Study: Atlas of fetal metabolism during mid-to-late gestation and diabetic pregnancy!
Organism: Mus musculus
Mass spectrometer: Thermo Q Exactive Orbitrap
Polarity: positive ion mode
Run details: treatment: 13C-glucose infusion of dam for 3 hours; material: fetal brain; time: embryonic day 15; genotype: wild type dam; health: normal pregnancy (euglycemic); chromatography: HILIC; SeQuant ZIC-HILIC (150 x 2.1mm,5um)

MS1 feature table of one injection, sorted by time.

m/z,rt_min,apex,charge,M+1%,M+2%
135.0800,0.35,4.8e3,-,-,-
254.1487,0.35,4.3e3,-,-,-
290.0331,0.41,5.2e3,-,-,-
257.0610,0.41,5.0e3,-,-,-
433.0398,0.41,4.6e3,-,-,-
206.1017,0.47,4.0e3,-,-,-
146.1170,0.47,3.9e3,-,-,-
212.0103,0.52,3.8e4,-,-,-
223.1680,0.52,4.4e3,-,-,-
164.1357,0.52,4.1e3,-,-,-
338.3401,0.58,2.6e4,1,31,-
147.0759,0.58,3.9e3,-,-,-
299.1588,0.63,5.3e3,-,-,-
236.0803,0.63,4.6e3,-,-,-
190.1160,0.63,4.2e3,-,-,-
167.0810,0.69,4.5e3,-,-,-
370.1842,0.69,4.4e3,-,-,-
89.0712,0.69,4.2e3,-,-,-
253.1463,0.69,4.1e3,-,-,-
262.9422,0.69,4.0e3,-,-,-
185.1278,0.69,4.0e3,-,-,-
218.1096,0.69,3.9e3,-,-,-
198.1482,0.69,3.4e3,-,-,-
212.1263,0.75,6.2e4,-,-,-
212.1139,0.75,1.7e4,-,-,-
91.0544,0.75,4.1e3,-,-,-
309.1794,0.81,4.4e3,-,-,-
104.0741,0.92,4.3e3,-,-,-
194.1282,0.92,3.8e3,-,-,-
113.9636,0.98,6.3e3,-,-,-
316.2830,0.98,4.5e3,-,-,-
366.2084,0.98,4.3e3,-,-,-
171.1372,1.04,2.0e4,-,-,-
212.1202,1.04,6.4e3,-,-,-
166.0493,1.04,4.3e3,-,-,-
116.1068,1.04,3.7e3,-,-,-
212.1293,1.09,6.6e4,1,7,-
104.0742,1.09,4.9e3,-,-,-
163.0747,1.09,4.7e3,-,-,-
215.1566,1.09,4.5e3,-,-,-
216.1950,1.09,4.3e3,-,-,-
294.1321,1.09,3.9e3,-,-,-
212.0508,1.15,1.3e4,-,-,-
210.0715,1.15,5.4e3,-,-,-
224.0905,1.15,5.0e3,-,-,-
331.1720,1.15,4.9e3,-,-,-
287.2204,1.15,4.7e3,-,-,-
317.1526,1.20,5.4e3,-,-,-
234.1707,1.20,5.3e3,-,-,-
241.1435,1.20,4.3e3,-,-,-
330.1684,1.32,3.0e4,-,-,-
212.0598,1.37,9.3e4,-,-,-
383.2162,1.37,8.5e4,-,-,-
212.0108,1.37,6.2e4,-,-,-
990.6098,1.42,2.0e5,-,-,-
788.5432,1.42,1.6e5,-,-,-
351.2416,1.42,1.4e5,-,-,-
621.3073,1.42,1.3e5,-,-,-
505.2007,1.42,9.6e4,-,-,-
752.5538,1.47,2.1e5,-,-,-
637.3022,1.47,2.1e5,-,-,-
87.1751,1.47,2.0e5,-,-,-
81.6179,1.47,1.9e5,-,-,-
712.5541,1.47,1.9e5,-,-,-
504.4539,1.47,1.8e5,-,-,-
87.5105,1.47,1.6e5,-,-,-
862.6273,1.47,1.6e5,-,-,-
557.5023,1.47,1.6e5,-,-,-
738.5038,1.47,1.4e5,-,-,-
183.1363,1.47,1.3e5,-,-,-
86.8387,1.47,1.1e5,-,-,-
84.0605,1.52,1.9e5,-,-,-
78.6148,1.52,1.8e5,-,-,-
676.4889,1.52,1.6e5,-,-,-
85.3955,1.52,1.6e5,-,-,-
90.1772,1.52,1.5e5,-,-,-
760.3567,1.52,1.5e5,-,-,-
212.0993,1.52,1.3e5,-,-,-
614.4810,1.52,1.2e5,-,-,-
92.5083,1.52,1.2e5,-,-,-
256.8494,1.52,1.2e5,-,-,-
87.2866,1.52,1.1e5,-,-,-
92.7323,1.52,1.0e5,-,-,-
283.3306,1.56,2.0e5,-,-,-
570.4553,1.56,2.0e5,-,-,-
390.3198,1.56,1.7e5,-,-,-
341.3149,1.56,1.7e5,-,-,-
149.0228,1.56,1.6e5,-,-,-
153.0904,1.56,1.6e5,-,-,-
540.4448,1.56,1.6e5,-,-,-
856.5770,1.56,1.5e5,-,-,-
336.3095,1.56,1.5e5,-,-,-
716.5547,1.56,1.5e5,-,-,-
199.1685,1.56,1.4e5,-,-,-
254.2470,1.56,1.4e5,-,-,-
70.0650,1.56,1.2e5,-,-,-
84.1720,1.56,1.1e5,-,-,-
70.8197,1.56,1.1e5,-,-,-
91.2858,1.56,1.1e5,-,-,-
184.0651,1.56,1.1e5,-,-,-
